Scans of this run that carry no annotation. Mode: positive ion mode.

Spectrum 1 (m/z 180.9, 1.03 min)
98.0|12
101.0|100
102.0|19
103.0|12
114.0|13
132.0|8
142.0|14
142.3|8
145.0|17
163.0|19

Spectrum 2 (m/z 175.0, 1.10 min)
90.5|35
99.5|18
107.0|100
108.5|33
116.0|87
125.0|19
137.0|36
139.0|26
146.0|66
157.0|23

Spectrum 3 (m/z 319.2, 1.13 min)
163.0|100
164.0|11
181.0|60
197.0|9
199.0|14
210.1|10
227.9|9
241.0|73
243.0|21
319.2|16

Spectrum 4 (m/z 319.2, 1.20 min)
73.5|8
163.0|100
164.0|11
181.0|43
204.0|10
241.0|71
243.0|9
259.0|9
317.2|9
319.2|13

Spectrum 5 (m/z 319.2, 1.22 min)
163.0|100
165.0|7
181.0|24
183.0|7
198.0|7
221.0|7
241.0|43
243.0|12
259.0|12
319.2|10

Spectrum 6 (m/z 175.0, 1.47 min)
90.5|44
98.0|41
99.5|39
107.0|100
116.0|98
125.0|33
137.0|64
146.0|73
157.0|45
175.0|37

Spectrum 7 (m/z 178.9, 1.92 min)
98.0|9
100.1|8
101.0|100
103.0|13
107.0|10
117.0|10
121.0|9
140.0|9
158.5|9
163.0|13

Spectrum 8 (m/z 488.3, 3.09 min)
242.2|3
383.1|3
413.3|5
414.3|4
436.9|3
450.8|3
470.3|6
471.3|4
486.3|3
488.3|100

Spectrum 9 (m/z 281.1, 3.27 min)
134.0|11
163.0|8
201.1|9
202.1|8
203.1|100
204.1|21
205.1|8
221.1|17
243.1|8
265.1|8

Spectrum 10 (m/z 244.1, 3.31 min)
136.1|7
152.1|6
181.1|7
203.1|100
204.1|25
212.1|6
214.1|7
221.1|8
228.6|8
244.1|13

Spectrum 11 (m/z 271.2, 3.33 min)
135.0|2
137.0|2
147.1|2
160.1|3
181.1|3
193.0|3
203.1|2
212.9|3
238.6|3
271.2|100

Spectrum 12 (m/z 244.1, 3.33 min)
98.0|7
135.0|8
163.1|8
185.5|8
195.1|8
203.1|100
204.1|13
205.0|9
221.1|11
244.1|7

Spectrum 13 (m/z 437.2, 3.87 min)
168.9|6
191.1|8
287.0|7
300.0|8
341.9|6
349.4|6
368.9|6
372.4|7
437.2|100
437.4|6

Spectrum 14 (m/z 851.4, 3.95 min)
241.1|9
317.9|11
433.1|11
437.2|100
438.2|40
655.2|10
672.7|10
750.7|11
770.8|11
794.0|10

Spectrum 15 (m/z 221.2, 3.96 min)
99.0|7
133.1|8
135.0|7
151.1|9
152.1|7
161.1|13
163.0|7
181.0|7
185.1|11
221.2|100

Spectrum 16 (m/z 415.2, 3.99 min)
91.1|6
119.1|100
120.1|15
135.1|14
136.1|6
147.1|6
229.1|7
295.1|7
413.3|9
415.2|23

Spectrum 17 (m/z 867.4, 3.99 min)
437.2|11
453.2|100
453.3|5
454.2|34
455.2|20
456.2|9
475.2|4
668.7|5
704.2|5
726.8|4

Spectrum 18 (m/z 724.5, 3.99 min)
175.1|6
332.9|7
370.1|6
371.9|6
437.2|100
438.2|26
439.2|18
442.9|6
620.3|6
623.8|8

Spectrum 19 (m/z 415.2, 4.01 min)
119.1|100
120.1|16
149.0|7
247.1|7
248.4|8
250.5|8
262.9|8
346.2|8
413.3|11
415.2|16

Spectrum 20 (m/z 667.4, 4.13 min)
136.1|10
167.1|12
188.2|12
205.1|12
345.2|100
346.2|53
347.2|11
386.2|11
450.9|12
594.9|13

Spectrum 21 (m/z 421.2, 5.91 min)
164.1|9
175.2|9
214.9|9
221.1|16
228.9|10
268.9|10
333.1|10
340.9|10
351.3|9
421.2|100

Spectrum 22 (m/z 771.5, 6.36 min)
377.2|6
386.9|6
491.3|5
492.8|6
499.9|6
610.2|5
656.0|6
681.3|6
686.4|6
771.5|100

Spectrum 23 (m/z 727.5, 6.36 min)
219.1|6
301.2|6
310.1|7
357.1|6
382.8|6
505.8|8
637.7|9
644.1|9
644.2|7
727.5|100

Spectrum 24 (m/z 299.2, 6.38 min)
135.1|5
214.9|6
248.1|4
258.9|5
269.1|4
281.1|6
281.9|5
297.2|7
299.2|100
299.3|5

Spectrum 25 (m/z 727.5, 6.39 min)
141.1|4
229.2|4
230.1|4
315.3|4
341.3|4
419.2|4
446.3|4
611.3|5
641.7|4
727.5|100

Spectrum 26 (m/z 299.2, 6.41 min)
121.5|4
152.5|4
157.1|4
171.1|4
255.0|4
258.3|4
284.2|4
296.6|4
299.2|5
299.2|100

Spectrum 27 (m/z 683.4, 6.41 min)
226.9|4
258.9|4
289.1|4
411.1|6
419.2|4
476.7|5
572.7|4
683.2|4
683.4|100
683.5|5

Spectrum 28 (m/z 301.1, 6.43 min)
192.2|4
224.0|5
245.2|5
263.2|4
279.1|4
298.3|4
299.2|100
299.3|4
301.1|67
301.2|5

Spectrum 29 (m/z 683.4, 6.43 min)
295.1|3
301.1|5
312.8|2
349.2|3
380.2|3
412.9|3
514.0|3
616.8|3
618.8|3
683.4|100

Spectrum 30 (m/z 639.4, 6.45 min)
271.1|3
287.1|2
301.1|3
313.2|2
337.1|2
361.2|3
525.2|2
543.8|3
639.4|100
639.5|5

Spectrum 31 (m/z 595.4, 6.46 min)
125.0|4
228.1|4
283.2|4
409.4|5
494.8|4
496.3|4
496.8|4
509.2|4
595.4|100
595.5|4

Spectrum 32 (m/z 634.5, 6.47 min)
221.9|97
249.1|73
269.0|62
291.2|69
327.8|62
335.1|67
357.2|69
592.8|67
617.4|67
634.5|100

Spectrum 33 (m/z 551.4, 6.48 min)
184.1|4
199.1|10
230.9|5
244.1|5
247.0|5
268.1|5
303.1|4
394.2|5
438.9|5
551.4|100

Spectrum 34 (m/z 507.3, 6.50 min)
111.0|8
170.1|7
235.1|6
269.6|7
270.9|6
306.2|6
364.8|7
400.5|7
421.2|9
507.3|100

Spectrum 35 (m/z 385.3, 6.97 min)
171.1|8
189.2|7
285.1|8
285.2|8
342.2|8
346.9|8
385.2|7
385.2|7
385.3|100
385.4|8

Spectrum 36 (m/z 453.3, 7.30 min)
117.4|6
143.9|5
158.1|5
222.0|5
234.1|5
239.1|6
309.2|5
347.2|6
390.3|5
453.2|100

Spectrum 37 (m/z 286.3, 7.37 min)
127.0|5
143.1|5
144.1|5
167.9|5
256.1|6
264.6|6
284.3|7
284.3|25
286.3|100
286.4|6

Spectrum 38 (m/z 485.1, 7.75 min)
137.5|2
226.9|2
228.1|3
341.2|2
365.2|3
416.3|3
482.3|4
482.8|3
483.3|4
485.1|100

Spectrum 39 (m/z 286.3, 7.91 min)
113.1|5
113.1|6
157.1|6
220.9|10
236.0|5
263.2|6
268.3|6
273.2|5
286.2|5
286.3|100

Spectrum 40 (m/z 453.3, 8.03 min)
131.1|9
223.7|9
317.2|7
375.2|11
388.9|10
389.2|86
390.2|20
453.2|100
453.3|8
453.4|8

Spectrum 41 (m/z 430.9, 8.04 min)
227.0|13
255.1|42
256.1|13
311.2|100
311.3|12
312.2|17
367.3|76
368.3|18
391.2|22
428.3|8

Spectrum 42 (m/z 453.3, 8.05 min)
375.2|6
389.2|64
390.2|17
391.3|2
453.2|100

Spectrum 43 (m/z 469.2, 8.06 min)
171.1|9
270.2|9
392.2|14
405.2|50
406.2|15
407.2|15
422.9|10
466.5|36
467.5|42
469.2|100

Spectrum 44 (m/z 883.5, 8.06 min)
389.2|57
390.2|18
416.2|3
453.2|100
454.2|42
455.2|6
883.5|4

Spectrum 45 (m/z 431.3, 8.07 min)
214.1|4
227.0|8
255.1|58
256.1|18
311.2|40
312.2|11
367.3|100
367.6|4
368.3|22
391.2|7

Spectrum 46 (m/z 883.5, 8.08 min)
241.1|6
389.2|57
390.2|16
391.2|6
430.3|8
453.2|100
454.2|48
455.2|20
456.2|7
560.3|5

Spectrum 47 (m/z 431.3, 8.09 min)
226.9|9
255.1|84
256.1|14
311.2|53
312.2|12
367.3|100
368.2|5
368.3|43
369.3|6
391.2|7

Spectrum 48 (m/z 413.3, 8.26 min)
131.1|11
159.1|10
302.2|10
325.2|12
333.1|10
342.9|9
345.2|11
371.2|11
411.3|10
413.3|100

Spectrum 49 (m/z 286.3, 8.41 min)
92.1|7
146.1|7
161.1|7
241.2|8
243.2|7
268.3|10
284.2|11
284.3|13
284.3|6
286.3|100

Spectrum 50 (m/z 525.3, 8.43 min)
226.9|4
270.3|4
405.2|20
406.2|8
408.3|4
413.2|7
469.2|13
522.6|45
523.6|26
525.3|100

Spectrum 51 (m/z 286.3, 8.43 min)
124.3|10
156.9|8
163.1|9
217.0|8
220.9|12
236.1|11
257.1|9
268.3|9
284.3|11
286.3|100

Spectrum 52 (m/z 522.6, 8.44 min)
198.9|11
396.8|8
405.2|26
406.2|14
410.9|8
413.2|12
469.2|21
470.2|24
471.2|8
522.6|100

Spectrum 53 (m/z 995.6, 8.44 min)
333.2|6
389.2|27
390.3|10
397.2|9
453.2|13
466.5|5
509.3|100
510.3|49
511.3|8
512.3|5

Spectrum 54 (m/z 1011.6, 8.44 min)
405.2|23
406.2|17
469.2|16
522.6|23
523.6|11
524.6|11
525.3|100
526.3|18
527.3|25
528.3|15

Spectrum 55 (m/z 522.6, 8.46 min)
225.9|8
235.1|7
386.2|9
405.2|13
406.2|10
442.5|10
469.2|22
470.2|7
498.5|7
522.6|100

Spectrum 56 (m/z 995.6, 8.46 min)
135.0|9
389.2|28
390.2|20
453.2|19
466.5|27
509.3|100
509.4|11
510.3|27
511.3|18
513.3|9

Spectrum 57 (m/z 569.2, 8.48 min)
149.1|7
159.0|8
279.2|8
326.3|10
351.2|8
354.1|7
362.9|12
430.9|8
458.9|8
569.2|100

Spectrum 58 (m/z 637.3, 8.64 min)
226.9|27
239.0|16
337.0|37
393.1|76
430.9|15
469.1|24
525.2|16
581.2|46
635.1|10
637.3|100

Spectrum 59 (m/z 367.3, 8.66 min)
95.1|5
185.1|5
218.6|5
239.1|9
240.1|5
255.1|51
283.1|6
311.2|71
312.2|17
367.3|100

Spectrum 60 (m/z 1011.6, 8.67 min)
405.2|12
406.2|7
469.2|12
522.6|44
523.6|10
525.3|100
526.3|21
527.3|6
529.3|6
632.4|6

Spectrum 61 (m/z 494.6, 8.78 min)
91.0|10
220.9|10
227.0|15
288.9|11
392.1|10
455.3|8
456.1|8
491.3|10
492.5|7
494.6|100

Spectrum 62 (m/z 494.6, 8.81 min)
262.0|7
268.1|8
288.9|14
356.9|7
407.2|13
439.3|6
454.8|6
480.3|7
492.5|9
494.6|100

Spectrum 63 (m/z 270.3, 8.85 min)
111.1|5
135.0|4
155.1|6
156.1|5
213.1|5
230.9|5
238.1|6
270.1|5
270.1|4
270.3|100

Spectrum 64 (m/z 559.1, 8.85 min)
179.0|9
201.2|13
215.1|12
220.9|10
292.3|17
302.2|18
318.1|11
439.2|11
559.1|100
559.4|25

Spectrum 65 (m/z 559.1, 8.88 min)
217.9|5
288.9|8
301.2|8
344.8|5
376.9|5
424.9|6
559.1|100
559.4|10
559.4|11
559.5|5

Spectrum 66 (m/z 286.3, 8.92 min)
92.1|6
145.1|6
161.1|9
163.1|6
164.2|6
215.9|6
255.1|6
255.4|6
284.3|8
286.3|100

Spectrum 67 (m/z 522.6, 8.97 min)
159.0|3
177.1|3
270.3|5
365.6|4
464.3|6
498.5|4
507.4|4
520.2|3
520.3|4
522.6|100

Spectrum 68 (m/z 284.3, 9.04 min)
102.1|4
140.0|4
141.0|4
149.1|4
171.1|4
187.1|4
190.2|4
215.2|3
227.1|5
284.3|100

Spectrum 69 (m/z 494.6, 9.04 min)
227.0|8
242.3|5
261.1|5
288.4|5
288.9|7
356.9|5
357.2|6
424.9|11
492.3|5
494.6|100

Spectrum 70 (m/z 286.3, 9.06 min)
156.2|7
166.4|7
190.2|6
218.9|7
220.9|7
265.7|7
267.9|7
284.3|64
286.3|8
286.3|100

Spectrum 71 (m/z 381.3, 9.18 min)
108.0|7
109.1|15
110.1|9
152.1|9
273.9|8
333.2|7
355.3|8
379.2|8
379.3|9
381.3|100

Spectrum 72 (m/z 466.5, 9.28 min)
268.3|5
273.1|5
335.2|5
353.3|4
354.0|4
374.2|5
403.1|4
466.3|5
466.5|100
466.6|6

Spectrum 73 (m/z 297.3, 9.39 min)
111.1|10
159.0|9
160.0|9
167.1|12
184.9|9
185.9|13
255.6|10
256.3|100
257.3|29
258.3|9

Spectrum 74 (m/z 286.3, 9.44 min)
86.9|7
149.0|11
149.1|8
243.9|7
244.1|8
270.1|8
284.3|24
284.5|7
286.1|9
286.3|100

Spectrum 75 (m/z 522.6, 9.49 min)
78.7|2
269.3|2
270.3|6
320.9|3
381.8|2
388.8|2
478.2|2
520.6|2
522.6|100
522.8|1

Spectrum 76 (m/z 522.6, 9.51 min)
270.3|1
271.3|1
300.2|1
306.9|1
449.3|2
451.3|2
498.5|1
520.6|2
522.6|100
522.8|1

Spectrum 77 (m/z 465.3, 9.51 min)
159.0|10
214.2|11
265.1|10
408.2|22
409.2|39
410.2|25
411.2|10
422.6|12
459.2|12
465.3|100

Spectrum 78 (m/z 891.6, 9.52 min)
408.2|14
409.2|6
410.2|4
411.2|3
465.3|100
466.3|25
466.5|7
467.3|13
468.3|4

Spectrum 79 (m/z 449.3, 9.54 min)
242.9|18
337.2|21
338.2|15
377.2|33
378.2|12
392.2|94
393.2|69
394.2|29
447.3|14
449.3|100

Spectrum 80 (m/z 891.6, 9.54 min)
226.9|3
408.2|13
409.2|8
465.3|100
466.3|28
466.5|6
467.3|10
467.5|3
468.3|4

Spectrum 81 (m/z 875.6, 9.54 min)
226.9|6
337.2|22
392.2|64
393.2|43
394.2|13
395.2|8
449.3|100
450.3|34
465.3|5
490.3|7

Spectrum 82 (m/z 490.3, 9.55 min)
241.0|38
242.3|36
288.9|58
371.2|37
382.0|39
392.2|100
393.2|38
395.2|40
447.3|63
449.3|84

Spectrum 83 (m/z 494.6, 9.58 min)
215.0|4
219.2|8
227.0|6
270.3|9
288.9|4
362.9|5
492.6|8
494.6|100
494.9|6
495.0|4

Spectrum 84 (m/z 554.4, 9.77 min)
181.1|14
267.1|10
336.9|10
478.8|10
518.3|11
529.1|10
543.4|11
552.4|11
554.4|100
554.4|12

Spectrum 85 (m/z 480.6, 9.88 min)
195.1|9
200.9|6
202.1|8
256.3|7
415.0|9
463.4|6
480.3|8
480.5|100
480.6|4
480.8|6

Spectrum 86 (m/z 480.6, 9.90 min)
228.2|8
311.0|8
312.1|8
323.2|7
344.9|7
435.4|7
441.1|7
449.2|8
478.3|8
480.6|100

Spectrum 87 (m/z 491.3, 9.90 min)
270.3|34
297.2|42
375.2|100
376.2|41
424.9|32
431.3|83
432.3|40
451.3|36
488.3|67
491.3|70

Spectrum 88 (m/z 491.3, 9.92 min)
185.1|19
356.2|20
375.2|52
431.3|22
432.3|21
435.3|21
488.3|99
488.8|100
489.3|34
491.3|54

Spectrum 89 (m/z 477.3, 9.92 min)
118.0|8
153.1|8
191.1|9
228.3|7
308.9|7
388.9|7
463.4|8
477.2|7
477.3|100
477.5|8

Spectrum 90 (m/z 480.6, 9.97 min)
206.0|11
228.2|8
256.3|11
270.3|9
411.2|8
441.3|8
477.3|13
477.3|14
480.3|10
480.5|100

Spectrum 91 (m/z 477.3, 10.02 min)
153.1|20
171.1|11
228.3|11
244.2|14
329.2|15
421.5|13
475.1|13
475.3|24
475.8|15
477.3|100

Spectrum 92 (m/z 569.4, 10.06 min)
91.0|11
226.9|38
227.0|9
229.0|9
294.9|25
362.9|24
415.3|9
430.9|14
565.4|10
569.4|100

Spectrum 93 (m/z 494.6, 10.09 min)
172.1|3
184.9|3
227.0|8
241.3|3
270.3|3
288.9|3
416.3|3
430.9|3
492.5|5
494.6|100

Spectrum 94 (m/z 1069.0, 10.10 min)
213.1|12
218.9|11
227.0|11
317.9|12
495.6|12
522.6|100
523.6|43
706.6|11
928.3|11
958.7|12

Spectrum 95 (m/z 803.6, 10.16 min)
189.0|5
227.0|14
301.1|16
413.3|100
414.3|45
415.3|14
454.3|10
727.2|6
759.6|6
803.5|6

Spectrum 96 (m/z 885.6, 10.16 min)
301.1|18
362.9|17
410.5|16
413.3|40
494.6|68
495.3|100
495.6|23
496.3|39
497.3|19
885.6|19

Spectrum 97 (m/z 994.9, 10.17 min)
176.0|8
195.1|7
227.0|8
522.6|100
523.6|54
524.6|14
879.6|7
920.7|9
994.6|9
994.9|7

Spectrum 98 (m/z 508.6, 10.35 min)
159.0|17
161.1|9
226.9|9
256.3|8
306.6|8
306.9|8
353.2|9
372.2|8
492.5|8
508.6|100

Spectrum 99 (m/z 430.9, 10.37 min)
159.0|22
184.9|12
227.0|100
228.0|9
252.9|8
299.2|9
311.3|18
320.9|10
428.7|8
429.3|10

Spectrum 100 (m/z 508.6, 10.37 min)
161.0|9
227.0|11
256.3|8
269.8|8
271.0|9
284.3|8
413.3|8
506.8|10
508.3|8
508.6|100

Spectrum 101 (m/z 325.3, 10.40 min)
159.0|10
173.0|8
257.1|7
266.3|7
284.3|100
285.3|21
286.3|20
322.3|9
323.3|7
325.3|10

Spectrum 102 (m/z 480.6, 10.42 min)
165.1|6
276.9|6
391.2|12
392.2|6
431.8|6
432.3|6
434.3|6
463.8|6
465.5|7
480.6|100

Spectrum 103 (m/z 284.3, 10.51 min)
176.0|5
194.7|6
216.9|6
217.1|7
239.3|6
261.3|5
265.2|6
266.3|6
267.3|6
284.3|100

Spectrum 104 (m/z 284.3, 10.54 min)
100.1|4
179.1|5
183.5|6
189.1|5
216.9|7
245.9|6
261.9|5
284.2|7
284.3|100

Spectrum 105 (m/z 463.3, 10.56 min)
118.2|48
159.0|60
214.3|56
226.9|100
249.1|53
275.0|53
362.3|50
463.2|66
463.3|85
463.3|73

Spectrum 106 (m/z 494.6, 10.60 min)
159.0|2
226.9|7
270.2|4
451.4|1
471.8|2
492.4|12
492.5|4
494.4|3
494.6|100
494.6|2

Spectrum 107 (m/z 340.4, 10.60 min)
104.0|6
139.1|7
231.1|6
290.0|5
301.2|8
327.4|8
338.3|5
340.3|5
340.4|100

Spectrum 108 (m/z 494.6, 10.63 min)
159.0|2
226.9|12
270.2|5
461.3|2
492.4|10
492.5|6
494.4|2
494.5|2
494.6|100
494.7|3

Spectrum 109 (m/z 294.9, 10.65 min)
91.0|6
159.0|53
160.1|7
186.1|7
200.0|7
226.1|5
227.0|100
231.2|5
233.2|6
293.3|7

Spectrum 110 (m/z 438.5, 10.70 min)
123.1|3
185.9|2
214.3|2
215.3|2
239.1|2
289.1|2
301.0|2
325.0|3
372.2|3
438.5|100

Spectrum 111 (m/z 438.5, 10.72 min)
164.8|2
214.3|2
232.9|2
284.1|2
315.2|3
322.9|2
329.2|2
371.2|2
438.3|2
438.5|100

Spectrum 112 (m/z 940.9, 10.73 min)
220.0|11
227.0|43
522.6|100
523.6|53
524.6|15
525.6|10
634.9|11
794.8|9
874.9|9
940.6|47

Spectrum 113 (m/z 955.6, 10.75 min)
159.0|5
227.0|11
362.9|6
430.9|8
463.3|6
513.2|6
533.5|6
546.9|6
912.9|6
955.6|100

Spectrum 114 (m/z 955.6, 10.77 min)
159.0|6
176.1|4
226.9|15
430.9|6
488.8|4
498.9|5
723.7|4
882.8|4
955.6|100
955.7|12

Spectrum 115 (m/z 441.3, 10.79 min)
159.0|6
189.0|4
227.0|3
242.3|3
250.9|3
315.2|4
430.9|3
438.5|75
439.5|56
441.3|100

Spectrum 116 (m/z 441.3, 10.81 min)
159.0|1
227.0|3
238.9|1
240.3|1
315.2|2
373.2|1
438.5|39
439.5|31
441.3|100

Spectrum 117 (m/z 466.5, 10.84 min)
159.0|6
184.9|5
216.9|5
227.0|5
242.3|5
277.1|5
333.7|6
464.5|5
466.5|100
466.8|6

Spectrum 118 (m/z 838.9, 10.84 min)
159.0|18
199.0|9
226.9|100
362.9|18
430.9|26
441.3|14
498.9|17
566.9|31
596.8|11
634.9|12

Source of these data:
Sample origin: Cyanobacteria
Mass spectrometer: maXis
Preparation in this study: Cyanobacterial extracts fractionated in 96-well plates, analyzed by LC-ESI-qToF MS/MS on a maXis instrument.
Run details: method: LC-ESI-qToF MS/MS, maXis
Title: Cyanobacteria
